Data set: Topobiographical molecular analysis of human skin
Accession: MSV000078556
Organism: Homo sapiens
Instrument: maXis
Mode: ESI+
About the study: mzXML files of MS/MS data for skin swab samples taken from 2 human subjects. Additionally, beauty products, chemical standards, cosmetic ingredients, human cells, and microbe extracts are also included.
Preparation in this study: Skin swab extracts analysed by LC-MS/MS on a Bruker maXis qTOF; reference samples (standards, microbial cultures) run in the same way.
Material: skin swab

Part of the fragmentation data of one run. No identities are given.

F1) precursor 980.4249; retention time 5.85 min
m/z | INTENSITY
:--- | :---
119.082 | 470
155.081 | 423
167.083 | 423
169.099 | 529
171.118 | 552
192.096 | 458
193.098 | 423
197.131 | 682
211.163 | 423
247.148 | 446
565.278 | 635
625.290 | 446
903.420 | 999
904.428 | 611

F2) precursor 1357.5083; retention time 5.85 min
m/z | INTENSITY
:--- | :---
195.117 | 474
997.431 | 358
1057.466 | 366
1117.495 | 632
1177.482 | 574
1237.525 | 599
1238.523 | 566
1239.554 | 358
1297.542 | 999
1298.544 | 533
1299.547 | 483
1352.619 | 350
1353.609 | 408
1354.600 | 549

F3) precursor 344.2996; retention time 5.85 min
m/z | INTENSITY
:--- | :---
105.032 | 549
133.091 | 48
149.130 | 48
155.109 | 52
163.074 | 999
164.077 | 210
165.079 | 86
240.234 | 48
243.090 | 48
270.286 | 48
275.138 | 62
283.263 | 62
291.202 | 48
327.073 | 52

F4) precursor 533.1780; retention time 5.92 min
m/z | INTENSITY
:--- | :---
105.032 | 233
106.036 | 32
163.073 | 116
359.078 | 36
362.126 | 999
363.128 | 156
364.120 | 88
399.107 | 44
503.137 | 377
504.140 | 102
505.142 | 37

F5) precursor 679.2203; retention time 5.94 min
m/z | INTENSITY
:--- | :---
105.034 | 35
337.103 | 999
338.105 | 233
339.104 | 78
365.134 | 727
366.138 | 215
367.139 | 45

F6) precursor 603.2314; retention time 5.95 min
m/z | INTENSITY
:--- | :---
95.083 | 69
106.039 | 75
239.092 | 72
244.107 | 72
255.174 | 72
261.108 | 581
262.110 | 108
295.226 | 135
337.108 | 120
365.134 | 999
366.137 | 415
367.144 | 111
567.307 | 75
595.302 | 72

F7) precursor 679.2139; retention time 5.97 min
m/z | INTENSITY
:--- | :---
125.091 | 38
197.128 | 36
337.103 | 813
338.107 | 125
339.110 | 48
365.133 | 999
365.258 | 36
366.140 | 278
367.138 | 70
379.112 | 58
441.229 | 39
471.223 | 65
507.258 | 45
677.445 | 42

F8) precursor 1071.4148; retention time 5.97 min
m/z | INTENSITY
:--- | :---
129.068 | 964
179.086 | 878
181.100 | 706
217.098 | 947
219.115 | 568
247.148 | 964
329.223 | 585
389.248 | 758
532.277 | 585
591.282 | 568
711.344 | 602
771.362 | 602
891.398 | 585
1067.515 | 999

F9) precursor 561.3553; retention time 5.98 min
m/z | INTENSITY
:--- | :---
103.069 | 292
121.063 | 494
147.074 | 314
151.111 | 303
199.116 | 303
209.158 | 303
233.188 | 775
261.109 | 662
267.163 | 460
434.274 | 292
525.340 | 561
552.865 | 999
559.353 | 460
559.529 | 517

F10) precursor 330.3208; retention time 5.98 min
m/z | INTENSITY
:--- | :---
94.064 | 39
105.032 | 175
113.059 | 41
129.121 | 48
139.108 | 39
149.058 | 999
150.062 | 85
225.231 | 41
311.194 | 49
312.324 | 300
313.238 | 44
313.322 | 108
328.084 | 58
328.318 | 48

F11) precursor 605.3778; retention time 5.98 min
m/z | INTENSITY
:--- | :---
109.101 | 62
153.087 | 84
209.117 | 104
261.109 | 117
262.114 | 73
263.113 | 55
335.177 | 80
337.102 | 261
338.105 | 75
365.134 | 999
366.139 | 261
366.172 | 89
429.221 | 53
603.400 | 106

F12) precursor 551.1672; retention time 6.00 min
m/z | INTENSITY
:--- | :---
105.032 | 257
106.033 | 50
149.058 | 999
150.061 | 123
193.085 | 501
194.089 | 110
341.102 | 119
342.103 | 34
385.127 | 56
530.792 | 30
548.361 | 31

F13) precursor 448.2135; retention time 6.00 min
m/z | INTENSITY
:--- | :---
105.032 | 704
106.035 | 143
121.061 | 78
139.103 | 71
149.057 | 546
150.064 | 136
163.074 | 999
164.075 | 313
230.142 | 74
239.147 | 78
337.105 | 78
348.152 | 81
386.467 | 74
407.086 | 74

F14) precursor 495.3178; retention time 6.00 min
m/z | INTENSITY
:--- | :---
121.061 | 230
159.115 | 115
166.097 | 111
193.083 | 111
233.185 | 249
277.214 | 230
430.755 | 216
440.260 | 134
486.827 | 999
487.327 | 332
487.831 | 281
488.319 | 175
489.299 | 193
490.313 | 129

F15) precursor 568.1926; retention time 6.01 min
m/z | INTENSITY
:--- | :---
105.032 | 210
106.037 | 45
149.058 | 999
150.061 | 195
193.084 | 512
194.088 | 63
263.188 | 31
340.255 | 41
341.101 | 538
342.105 | 134
385.125 | 68
551.193 | 31
565.307 | 45

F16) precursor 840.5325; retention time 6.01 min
m/z | INTENSITY
:--- | :---
121.062 | 312
177.115 | 300
178.137 | 350
233.188 | 999
234.191 | 300
275.250 | 300
277.212 | 387
355.154 | 337
360.724 | 325
373.273 | 312
585.394 | 487
598.770 | 350
823.534 | 687
824.530 | 350

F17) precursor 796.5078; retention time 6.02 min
m/z | INTENSITY
:--- | :---
103.048 | 297
105.028 | 297
121.064 | 333
147.078 | 547
163.110 | 547
233.186 | 607
234.194 | 404
235.143 | 285
277.067 | 297
568.267 | 309
669.346 | 297
779.513 | 999
780.497 | 345
780.531 | 380

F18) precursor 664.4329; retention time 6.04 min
m/z | INTENSITY
:--- | :---
105.032 | 121
109.063 | 81
163.076 | 164
189.115 | 81
233.186 | 87
365.134 | 999
365.262 | 105
366.134 | 338
367.139 | 223
493.261 | 152
514.263 | 87
646.379 | 93
647.437 | 217
661.371 | 90

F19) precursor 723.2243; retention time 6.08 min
m/z | INTENSITY
:--- | :---
381.108 | 999
382.111 | 246
383.106 | 140

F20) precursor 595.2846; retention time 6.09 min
m/z | INTENSITY
:--- | :---
101.059 | 75
105.031 | 281
111.043 | 221
177.089 | 999
178.092 | 157
201.112 | 104
273.167 | 468
377.194 | 466
378.195 | 127
401.215 | 523
402.220 | 129
473.271 | 216
577.298 | 124
578.297 | 80

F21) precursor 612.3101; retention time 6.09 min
m/z | INTENSITY
:--- | :---
105.032 | 350
111.043 | 166
177.089 | 999
178.092 | 154
201.111 | 134
273.168 | 436
377.194 | 532
378.194 | 105
401.214 | 581
402.218 | 126
473.273 | 273
577.296 | 184
579.309 | 95
595.309 | 240

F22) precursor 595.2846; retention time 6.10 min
m/z | INTENSITY
:--- | :---
105.031 | 272
111.043 | 147
163.074 | 99
177.090 | 999
178.092 | 133
201.111 | 106
273.168 | 408
274.168 | 83
377.195 | 601
378.196 | 152
401.215 | 466
402.220 | 141
473.271 | 123
577.297 | 171

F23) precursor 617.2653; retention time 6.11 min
m/z | INTENSITY
:--- | :---
103.054 | 511
173.129 | 555
177.087 | 911
178.094 | 999
181.049 | 511
201.111 | 555
362.121 | 555
388.671 | 600
412.225 | 533
444.211 | 555
446.687 | 578
450.232 | 578
596.311 | 533
615.331 | 666

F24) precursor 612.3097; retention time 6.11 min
m/z | INTENSITY
:--- | :---
105.032 | 452
111.041 | 172
129.052 | 142
177.090 | 999
178.094 | 179
201.108 | 186
267.148 | 145
273.167 | 483
377.192 | 503
401.216 | 563
473.278 | 192
577.298 | 398
578.298 | 145
595.315 | 186

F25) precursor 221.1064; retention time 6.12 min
m/z | INTENSITY
:--- | :---
105.032 | 999
106.035 | 110
117.003 | 72
145.062 | 66
147.981 | 63
160.984 | 69
163.074 | 463
164.074 | 126
168.994 | 79
197.012 | 246
198.010 | 66
202.016 | 79
215.019 | 180
216.024 | 76

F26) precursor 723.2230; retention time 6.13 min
m/z | INTENSITY
:--- | :---
381.109 | 999
382.111 | 377
383.108 | 165
384.109 | 47

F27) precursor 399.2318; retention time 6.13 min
m/z | INTENSITY
:--- | :---
101.096 | 45
102.098 | 45
105.033 | 251
163.073 | 999
163.100 | 43
169.126 | 47
191.108 | 43
199.069 | 175
207.166 | 47
255.164 | 41
259.975 | 41
271.221 | 39
299.157 | 147
343.153 | 67

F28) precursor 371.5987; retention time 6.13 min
m/z | INTENSITY
:--- | :---
105.032 | 999
106.038 | 55
113.057 | 59
163.073 | 707
164.078 | 214
193.002 | 66
199.130 | 62
222.035 | 62
230.987 | 57
232.170 | 64
253.018 | 71
311.052 | 81
337.320 | 62
369.142 | 78

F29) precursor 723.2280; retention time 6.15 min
m/z | INTENSITY
:--- | :---
146.106 | 42
223.121 | 39
337.225 | 42
365.135 | 74
366.138 | 56
381.108 | 999
382.110 | 291
383.106 | 183
393.203 | 39
397.147 | 39
398.873 | 43
483.322 | 40
555.762 | 39
689.400 | 50

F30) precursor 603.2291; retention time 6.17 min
m/z | INTENSITY
:--- | :---
98.072 | 56
121.103 | 61
221.137 | 61
233.078 | 59
258.237 | 52
261.108 | 224
262.111 | 98
304.129 | 63
365.134 | 999
366.136 | 269
367.080 | 52
438.160 | 59
551.417 | 52
585.408 | 72

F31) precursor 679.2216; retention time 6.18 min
m/z | INTENSITY
:--- | :---
149.059 | 36
163.074 | 33
319.189 | 36
337.103 | 381
337.200 | 43
338.105 | 129
365.133 | 999
366.137 | 299
367.143 | 46
381.195 | 30

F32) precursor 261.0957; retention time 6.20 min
m/z | INTENSITY
:--- | :---
91.052 | 456
113.061 | 478
116.055 | 478
119.088 | 478
128.947 | 500
161.134 | 456
176.150 | 543
185.152 | 500
207.141 | 891
209.151 | 652
233.071 | 500
241.110 | 521
245.084 | 500
245.226 | 999

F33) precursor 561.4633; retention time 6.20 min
m/z | INTENSITY
:--- | :---
91.052 | 999
93.069 | 710
109.098 | 631
179.973 | 631
204.181 | 605
261.112 | 710
262.118 | 631
296.156 | 605
335.122 | 631
363.251 | 631
420.460 | 631
450.359 | 631
543.481 | 894
559.387 | 710

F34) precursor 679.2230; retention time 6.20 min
m/z | INTENSITY
:--- | :---
337.102 | 646
338.106 | 117
365.134 | 999
366.137 | 281
367.141 | 72

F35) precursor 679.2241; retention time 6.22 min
m/z | INTENSITY
:--- | :---
105.030 | 31
137.128 | 31
337.103 | 442
338.105 | 101
339.111 | 53
365.134 | 999
366.136 | 274

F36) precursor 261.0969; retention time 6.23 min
m/z | INTENSITY
:--- | :---
109.097 | 799
112.084 | 633
121.099 | 666
122.002 | 699
135.115 | 766
137.128 | 766
139.072 | 633
147.114 | 699
152.073 | 766
166.176 | 799
219.209 | 832
227.157 | 799
239.049 | 732
246.000 | 999

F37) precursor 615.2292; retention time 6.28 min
m/z | INTENSITY
:--- | :---
133.045 | 31
227.125 | 44
227.198 | 106
228.202 | 34
301.141 | 97
302.142 | 61
335.118 | 39
337.103 | 999
338.105 | 194
339.241 | 50
353.140 | 35
371.237 | 43
597.415 | 46
612.481 | 67

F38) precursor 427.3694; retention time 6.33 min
m/z | INTENSITY
:--- | :---
111.084 | 40
153.089 | 38
184.946 | 44
199.125 | 44
282.087 | 49
324.323 | 999
324.668 | 38
325.326 | 212
326.339 | 47
329.277 | 38
341.190 | 38
393.262 | 40
408.340 | 38
411.372 | 38

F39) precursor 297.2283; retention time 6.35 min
m/z | INTENSITY
:--- | :---
95.086 | 282
109.101 | 276
127.111 | 310
137.130 | 125
153.124 | 266
155.142 | 230
169.121 | 889
195.138 | 125
209.154 | 251
251.234 | 235
257.246 | 210
261.219 | 131
279.230 | 999
280.234 | 150

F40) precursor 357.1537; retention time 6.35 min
m/z | INTENSITY
:--- | :---
91.052 | 31
99.077 | 37
105.032 | 214
119.049 | 34
149.132 | 32
163.073 | 999
177.088 | 205
178.091 | 68
233.080 | 35
251.096 | 34
277.183 | 40
302.122 | 37

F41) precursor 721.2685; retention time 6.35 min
m/z | INTENSITY
:--- | :---
107.085 | 91
147.081 | 91
163.077 | 88
341.260 | 108
365.135 | 638
366.139 | 196
379.150 | 999
380.154 | 230
422.284 | 128
476.285 | 88
536.320 | 95
705.468 | 108
706.487 | 145
719.271 | 98

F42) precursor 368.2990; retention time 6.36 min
m/z | INTENSITY
:--- | :---
91.054 | 76
106.085 | 933
107.087 | 72
109.098 | 76
137.033 | 72
179.073 | 76
187.148 | 76
275.207 | 112
307.261 | 148
324.288 | 76
350.299 | 118
355.067 | 76
365.134 | 102
366.138 | 999

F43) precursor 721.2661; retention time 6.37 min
m/z | INTENSITY
:--- | :---
105.033 | 77
177.089 | 164
341.262 | 111
365.134 | 751
366.137 | 286
379.150 | 999
380.154 | 206
421.214 | 86
423.218 | 73
577.295 | 82
703.450 | 77
705.474 | 97
706.474 | 95
719.427 | 91

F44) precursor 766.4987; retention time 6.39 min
m/z | INTENSITY
:--- | :---
133.105 | 533
134.086 | 533
135.080 | 999
143.101 | 510
147.076 | 533
205.131 | 555
247.201 | 843
325.977 | 599
342.198 | 599
365.134 | 533
400.725 | 533
511.291 | 555
742.958 | 666
763.531 | 599

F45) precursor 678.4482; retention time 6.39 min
m/z | INTENSITY
:--- | :---
100.085 | 65
221.131 | 50
240.117 | 41
269.149 | 41
335.255 | 58
337.103 | 578
338.112 | 95
339.108 | 43
365.134 | 999
366.136 | 239
379.149 | 179
380.160 | 76
381.153 | 51
661.454 | 45

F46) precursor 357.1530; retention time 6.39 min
m/z | INTENSITY
:--- | :---
105.032 | 296
113.095 | 46
119.048 | 129
151.005 | 42
163.074 | 999
177.088 | 326
178.095 | 42
193.097 | 41
211.166 | 42
263.200 | 41
316.092 | 48
338.336 | 63
339.357 | 46
355.106 | 59

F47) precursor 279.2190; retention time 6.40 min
m/z | INTENSITY
:--- | :---
95.084 | 184
109.100 | 329
111.078 | 137
121.098 | 255
135.116 | 516
149.022 | 519
153.125 | 999
163.150 | 137
181.155 | 132
233.224 | 159
243.209 | 241
251.233 | 272
261.221 | 425
277.197 | 211

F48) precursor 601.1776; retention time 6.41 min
m/z | INTENSITY
:--- | :---
105.033 | 366
129.064 | 141
138.094 | 162
163.075 | 152
188.104 | 141
194.088 | 293
261.110 | 439
319.221 | 146
337.104 | 136
365.133 | 999
366.138 | 377
581.402 | 136
593.921 | 220
594.418 | 225

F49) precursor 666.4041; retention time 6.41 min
m/z | INTENSITY
:--- | :---
124.997 | 114
133.084 | 140
141.070 | 103
163.072 | 151
168.104 | 96
182.860 | 96
184.070 | 999
243.142 | 100
309.195 | 107
365.133 | 218
366.136 | 111
367.139 | 273
367.305 | 100
612.351 | 100

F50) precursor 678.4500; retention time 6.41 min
m/z | INTENSITY
:--- | :---
105.032 | 43
177.110 | 71
291.231 | 47
337.103 | 515
338.103 | 133
353.203 | 45
365.132 | 999
366.136 | 152
367.142 | 41
379.150 | 129
380.150 | 43
661.446 | 146
662.454 | 46
663.437 | 47

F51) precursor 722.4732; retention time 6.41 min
m/z | INTENSITY
:--- | :---
111.078 | 99
177.112 | 135
209.116 | 145
247.205 | 152
365.134 | 457
366.139 | 106
379.149 | 999
380.156 | 294
381.145 | 152
463.275 | 106
487.237 | 135
679.413 | 110
705.477 | 138
706.479 | 113

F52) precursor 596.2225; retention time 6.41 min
m/z | INTENSITY
:--- | :---
105.032 | 360
113.061 | 74
149.058 | 999
163.074 | 854
164.077 | 241
193.085 | 362
194.088 | 137
279.231 | 82
283.139 | 82
341.098 | 403
342.101 | 132
343.106 | 104
369.128 | 135
435.210 | 80

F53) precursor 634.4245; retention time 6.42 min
m/z | INTENSITY
:--- | :---
121.063 | 209
133.085 | 227
177.109 | 159
247.202 | 141
265.161 | 169
309.186 | 137
319.219 | 155
335.262 | 162
337.101 | 854
338.105 | 252
365.135 | 198
491.285 | 227
617.424 | 999
618.426 | 411

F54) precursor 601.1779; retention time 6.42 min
m/z | INTENSITY
:--- | :---
105.034 | 177
122.061 | 119
133.086 | 137
163.073 | 230
243.148 | 119
261.108 | 367
365.132 | 999
366.136 | 385
503.830 | 128
547.334 | 124
593.908 | 181
594.410 | 159
598.740 | 128
599.367 | 115

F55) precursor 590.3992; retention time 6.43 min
m/z | INTENSITY
:--- | :---
121.067 | 126
131.067 | 215
133.085 | 224
145.096 | 121
199.124 | 126
247.204 | 168
251.127 | 173
265.165 | 126
292.227 | 187
335.258 | 304
337.100 | 140
573.396 | 999
574.402 | 677
575.415 | 205

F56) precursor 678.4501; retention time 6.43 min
m/z | INTENSITY
:--- | :---
105.030 | 43
149.057 | 45
163.073 | 57
177.109 | 41
249.105 | 30
337.099 | 370
338.109 | 102
339.108 | 47
365.134 | 999
366.137 | 169
367.137 | 51
369.243 | 30
661.448 | 62
662.449 | 42

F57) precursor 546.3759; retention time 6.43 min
m/z | INTENSITY
:--- | :---
107.087 | 126
139.147 | 113
149.099 | 113
167.110 | 113
177.111 | 206
201.243 | 130
227.163 | 118
291.229 | 361
315.182 | 155
335.255 | 201
337.098 | 197
403.230 | 206
529.370 | 999
530.373 | 558

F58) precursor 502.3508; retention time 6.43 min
m/z | INTENSITY
:--- | :---
133.087 | 79
177.110 | 99
178.112 | 129
209.137 | 112
243.154 | 82
285.123 | 82
291.225 | 260
359.205 | 471
364.305 | 82
381.701 | 82
406.252 | 82
485.342 | 999
486.347 | 181
487.348 | 86

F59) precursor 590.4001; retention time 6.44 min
m/z | INTENSITY
:--- | :---
121.063 | 116
131.068 | 221
133.085 | 162
175.098 | 80
177.110 | 131
221.138 | 231
265.161 | 175
291.230 | 149
297.169 | 92
359.208 | 87
447.257 | 211
573.399 | 999
574.400 | 511
586.899 | 87

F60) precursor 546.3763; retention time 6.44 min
m/z | INTENSITY
:--- | :---
133.083 | 145
147.035 | 73
177.109 | 95
221.135 | 125
235.127 | 97
291.229 | 82
335.259 | 112
337.101 | 181
359.200 | 84
403.229 | 209
404.237 | 73
529.370 | 999
530.375 | 339
531.370 | 199

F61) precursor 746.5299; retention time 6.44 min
m/z | INTENSITY
:--- | :---
125.129 | 174
227.133 | 210
329.865 | 210
450.050 | 174
500.251 | 181
537.735 | 174
547.318 | 217
548.344 | 188
700.158 | 181
729.534 | 434
730.534 | 261
731.533 | 203
743.443 | 224
744.541 | 999

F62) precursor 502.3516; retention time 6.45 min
m/z | INTENSITY
:--- | :---
133.085 | 192
163.076 | 77
165.086 | 110
177.109 | 104
245.140 | 77
261.111 | 147
291.233 | 224
292.231 | 80
359.202 | 513
360.211 | 144
421.216 | 88
485.342 | 999
486.352 | 200
487.357 | 136

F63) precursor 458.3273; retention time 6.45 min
m/z | INTENSITY
:--- | :---
121.103 | 125
133.082 | 133
163.074 | 97
267.170 | 117
291.230 | 133
315.179 | 999
316.178 | 142
335.266 | 133
363.310 | 352
364.314 | 202
364.711 | 121
441.319 | 865
442.321 | 453
444.303 | 101

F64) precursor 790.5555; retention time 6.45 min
m/z | INTENSITY
:--- | :---
141.070 | 500
175.112 | 500
175.136 | 538
265.168 | 480
277.219 | 557
307.143 | 500
309.173 | 461
365.128 | 787
415.247 | 576
479.315 | 538
709.999 | 500
742.833 | 557
773.554 | 999
788.576 | 480

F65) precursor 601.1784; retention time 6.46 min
m/z | INTENSITY
:--- | :---
105.032 | 220
133.087 | 209
149.059 | 169
164.077 | 184
261.109 | 353
317.701 | 132
365.134 | 999
366.138 | 305
494.290 | 121
503.315 | 187
593.916 | 312
594.416 | 287
594.917 | 176
597.906 | 264

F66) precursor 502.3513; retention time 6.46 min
m/z | INTENSITY
:--- | :---
121.064 | 107
133.085 | 192
177.111 | 146
191.099 | 95
221.138 | 134
243.145 | 115
273.222 | 100
291.230 | 136
315.176 | 110
335.256 | 134
359.203 | 585
360.207 | 132
485.345 | 999
486.348 | 307

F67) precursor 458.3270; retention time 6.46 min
m/z | INTENSITY
:--- | :---
121.064 | 311
133.084 | 227
165.089 | 126
180.168 | 87
221.129 | 92
271.147 | 84
291.233 | 190
315.177 | 999
316.179 | 367
335.253 | 106
363.312 | 112
441.316 | 909
442.323 | 504
443.321 | 92

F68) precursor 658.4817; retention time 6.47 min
m/z | INTENSITY
:--- | :---
121.097 | 105
163.074 | 292
177.114 | 203
315.292 | 101
319.224 | 168
343.153 | 219
355.206 | 124
365.134 | 999
366.135 | 159
455.339 | 117
640.462 | 105
641.479 | 380
642.474 | 336
656.493 | 596

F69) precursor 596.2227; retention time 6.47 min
m/z | INTENSITY
:--- | :---
105.032 | 610
106.034 | 85
149.058 | 796
150.061 | 70
163.074 | 999
164.077 | 169
193.084 | 310
221.116 | 113
341.100 | 580
342.098 | 121
369.128 | 131
399.142 | 186
400.144 | 69
494.289 | 77

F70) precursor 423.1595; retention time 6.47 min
m/z | INTENSITY
:--- | :---
123.118 | 472
133.084 | 454
145.074 | 599
217.188 | 454
239.149 | 836
259.094 | 581
289.985 | 436
302.284 | 709
321.120 | 472
371.210 | 999
377.313 | 472
407.331 | 581
420.279 | 781
421.284 | 945

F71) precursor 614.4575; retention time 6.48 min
m/z | INTENSITY
:--- | :---
133.082 | 160
177.108 | 205
309.200 | 195
319.221 | 624
320.226 | 215
321.131 | 190
337.102 | 165
415.249 | 510
595.375 | 250
595.436 | 270
597.454 | 999
598.465 | 354
599.407 | 175
612.465 | 654

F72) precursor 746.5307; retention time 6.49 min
m/z | INTENSITY
:--- | :---
133.083 | 651
166.099 | 500
219.124 | 439
293.203 | 409
309.188 | 424
324.217 | 394
440.210 | 394
547.370 | 605
712.433 | 424
727.513 | 575
729.538 | 999
730.535 | 424
744.397 | 515
744.549 | 923

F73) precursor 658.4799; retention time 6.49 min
m/z | INTENSITY
:--- | :---
134.089 | 143
163.067 | 176
177.110 | 176
265.155 | 152
309.193 | 181
317.695 | 143
319.217 | 186
365.133 | 466
366.137 | 314
453.338 | 171
641.480 | 999
642.481 | 295
656.435 | 148
656.492 | 552

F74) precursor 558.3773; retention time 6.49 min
m/z | INTENSITY
:--- | :---
133.084 | 396
144.074 | 243
177.109 | 342
183.150 | 234
251.171 | 261
261.109 | 910
365.126 | 288
519.832 | 261
541.374 | 252
549.890 | 999
550.394 | 693
552.370 | 459
556.022 | 261
556.444 | 378

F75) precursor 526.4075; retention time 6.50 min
m/z | INTENSITY
:--- | :---
133.082 | 231
177.110 | 193
199.126 | 112
227.125 | 90
271.267 | 88
283.167 | 88
301.262 | 90
327.199 | 353
328.202 | 141
365.132 | 227
507.385 | 161
509.405 | 999
510.409 | 317
524.414 | 175

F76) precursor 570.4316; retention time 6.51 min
m/z | INTENSITY
:--- | :---
133.084 | 142
177.109 | 211
181.194 | 108
261.099 | 131
265.161 | 157
371.168 | 108
371.226 | 219
372.216 | 131
441.279 | 123
551.413 | 123
552.421 | 192
553.430 | 999
554.432 | 430
568.439 | 192

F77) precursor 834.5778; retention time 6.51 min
m/z | INTENSITY
:--- | :---
123.096 | 442
133.085 | 343
184.074 | 328
261.198 | 371
287.034 | 485
309.674 | 343
364.009 | 343
380.200 | 343
382.997 | 371
532.271 | 500
616.807 | 400
751.507 | 414
817.591 | 999
832.548 | 414

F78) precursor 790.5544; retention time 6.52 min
m/z | INTENSITY
:--- | :---
133.084 | 451
149.096 | 235
157.125 | 225
177.104 | 225
214.027 | 264
220.120 | 235
221.135 | 343
265.162 | 274
266.121 | 245
285.181 | 225
430.334 | 235
773.555 | 999
774.574 | 264
788.582 | 558

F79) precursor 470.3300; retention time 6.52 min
m/z | INTENSITY
:--- | :---
127.147 | 88
133.086 | 110
362.219 | 105
362.720 | 103
370.731 | 95
373.208 | 89
451.361 | 108
461.835 | 999
462.338 | 586
462.839 | 139
464.312 | 285
464.816 | 129
468.299 | 150
468.386 | 76

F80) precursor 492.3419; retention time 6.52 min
m/z | INTENSITY
:--- | :---
133.086 | 192
199.147 | 70
287.172 | 70
350.329 | 91
392.747 | 156
395.224 | 96
401.765 | 79
483.776 | 103
483.850 | 999
484.349 | 543
484.852 | 358
485.358 | 120
486.326 | 271
486.828 | 154

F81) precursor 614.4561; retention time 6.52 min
m/z | INTENSITY
:--- | :---
113.133 | 118
133.085 | 163
147.117 | 114
199.125 | 122
221.137 | 224
309.188 | 249
415.255 | 253
516.312 | 135
567.386 | 118
595.438 | 245
597.458 | 999
598.456 | 448
599.462 | 163
612.470 | 587

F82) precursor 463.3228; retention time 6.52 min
m/z | INTENSITY
:--- | :---
221.139 | 142
243.148 | 165
362.218 | 225
362.717 | 155
370.731 | 212
446.306 | 142
453.323 | 109
454.829 | 999
455.330 | 328
455.828 | 284
456.327 | 139
457.304 | 199
457.807 | 112
461.282 | 165

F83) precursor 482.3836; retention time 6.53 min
m/z | INTENSITY
:--- | :---
127.148 | 122
133.085 | 583
177.111 | 198
265.159 | 119
271.259 | 181
283.173 | 523
284.174 | 187
370.735 | 116
384.235 | 139
384.738 | 108
463.356 | 311
465.376 | 999
466.383 | 184
480.388 | 198

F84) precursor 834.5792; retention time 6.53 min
m/z | INTENSITY
:--- | :---
133.085 | 403
177.112 | 187
221.140 | 265
223.143 | 265
234.141 | 156
251.086 | 162
271.259 | 187
427.157 | 217
447.380 | 156
635.371 | 199
817.585 | 999
818.589 | 680
819.584 | 217
831.539 | 168

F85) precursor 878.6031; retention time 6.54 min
m/z | INTENSITY
:--- | :---
133.084 | 615
163.074 | 353
177.112 | 353
253.198 | 353
343.217 | 353
491.293 | 476
495.413 | 461
514.367 | 353
661.397 | 369
817.599 | 384
831.914 | 369
861.608 | 891
862.609 | 999
876.601 | 722

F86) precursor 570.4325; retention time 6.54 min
m/z | INTENSITY
:--- | :---
117.087 | 80
133.083 | 128
177.113 | 186
221.137 | 86
309.190 | 93
313.204 | 80
315.286 | 86
337.099 | 102
371.229 | 259
372.228 | 86
552.424 | 82
553.431 | 999
554.432 | 343
568.443 | 186

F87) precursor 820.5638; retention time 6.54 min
m/z | INTENSITY
:--- | :---
111.112 | 220
133.087 | 235
177.110 | 852
221.136 | 463
257.243 | 375
301.280 | 250
309.188 | 264
365.128 | 242
370.700 | 213
487.301 | 206
640.640 | 198
803.573 | 999
817.581 | 536
818.591 | 272

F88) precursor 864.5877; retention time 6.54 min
m/z | INTENSITY
:--- | :---
133.084 | 856
136.991 | 828
143.067 | 656
183.215 | 799
257.274 | 656
325.209 | 685
472.682 | 742
665.602 | 685
683.530 | 771
725.547 | 685
769.821 | 656
817.156 | 714
847.603 | 685
862.500 | 999

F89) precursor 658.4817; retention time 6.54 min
m/z | INTENSITY
:--- | :---
133.085 | 168
177.108 | 94
183.206 | 52
221.132 | 89
227.233 | 57
315.287 | 99
365.133 | 84
459.276 | 78
482.388 | 75
597.459 | 55
641.480 | 999
642.484 | 219
643.480 | 84
656.495 | 55

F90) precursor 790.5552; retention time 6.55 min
m/z | INTENSITY
:--- | :---
133.087 | 231
175.097 | 139
177.111 | 273
221.134 | 125
227.127 | 95
227.233 | 97
265.163 | 114
271.260 | 95
272.267 | 111
315.287 | 111
591.363 | 150
592.356 | 111
773.562 | 999
774.563 | 470

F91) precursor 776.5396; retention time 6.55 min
m/z | INTENSITY
:--- | :---
133.084 | 635
135.103 | 179
177.114 | 194
232.113 | 126
257.244 | 184
261.105 | 126
271.254 | 141
301.272 | 233
616.941 | 136
759.549 | 999
760.547 | 320
761.552 | 208
773.562 | 504
774.578 | 155
